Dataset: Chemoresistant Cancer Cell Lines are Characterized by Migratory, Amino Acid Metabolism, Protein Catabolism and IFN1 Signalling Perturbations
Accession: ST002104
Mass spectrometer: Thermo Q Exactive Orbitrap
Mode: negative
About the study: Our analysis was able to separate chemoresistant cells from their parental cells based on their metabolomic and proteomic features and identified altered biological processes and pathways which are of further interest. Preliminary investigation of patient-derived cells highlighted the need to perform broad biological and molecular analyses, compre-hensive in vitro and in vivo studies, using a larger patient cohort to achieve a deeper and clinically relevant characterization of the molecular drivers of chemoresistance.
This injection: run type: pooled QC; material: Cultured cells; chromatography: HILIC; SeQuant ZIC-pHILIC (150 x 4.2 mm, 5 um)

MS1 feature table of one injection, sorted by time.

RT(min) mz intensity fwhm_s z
14.17 218.0666 9.3e5 11 -
14.17 304.0466 9.0e5 16 -
14.17 771.7418 8.6e5 19 -
14.17 877.7051 5.5e5 11 -
14.17 897.7052 4.4e5 16 -
14.17 283.0684 4.1e5 17 -
14.19 559.8125 2.4e6 19 -
14.19 654.7868 1.5e6 14 -
14.19 524.8678 1.2e6 28 -
14.19 537.8318 1.0e6 18 -
14.19 1098.6493 8.6e5 20 -
14.19 599.8320 7.0e5 17 -
14.19 663.8054 6.7e5 14 -
14.19 91.6384 4.7e5 23 -
14.20 568.8313 2.3e6 24 1
14.20 401.3687 1.9e6 19 -
14.20 420.8771 1.2e6 22 -
14.20 495.8407 9.6e5 16 -
14.20 630.8316 8.4e5 27 -
14.20 451.8764 7.4e5 10 -
14.20 747.7872 6.3e5 16 -
14.20 736.7971 5.9e5 13 -
14.22 250.9393 3.0e6 43 -
14.22 908.7050 1.5e6 18 -
14.22 1036.6511 9.6e5 24 -
14.22 341.9781 9.2e5 9 -
14.22 610.8208 9.1e5 25 -
14.22 674.7949 7.3e5 21 -
14.22 705.7951 6.5e5 15 -
14.22 424.4076 5.5e5 10 -
14.22 613.2969 4.3e5 5 -
14.23 718.7591 3.4e6 24 -
14.23 303.9083 7.0e5 23 -
14.23 707.7690 5.5e5 15 -
14.23 560.3149 4.3e5 12 -
14.25 214.0329 1.9e6 16 -
14.25 170.0432 1.9e6 20 -
14.25 473.8584 1.6e6 23 -
14.25 368.8833 1.2e6 16 -
14.25 295.4047 1.0e6 26 -
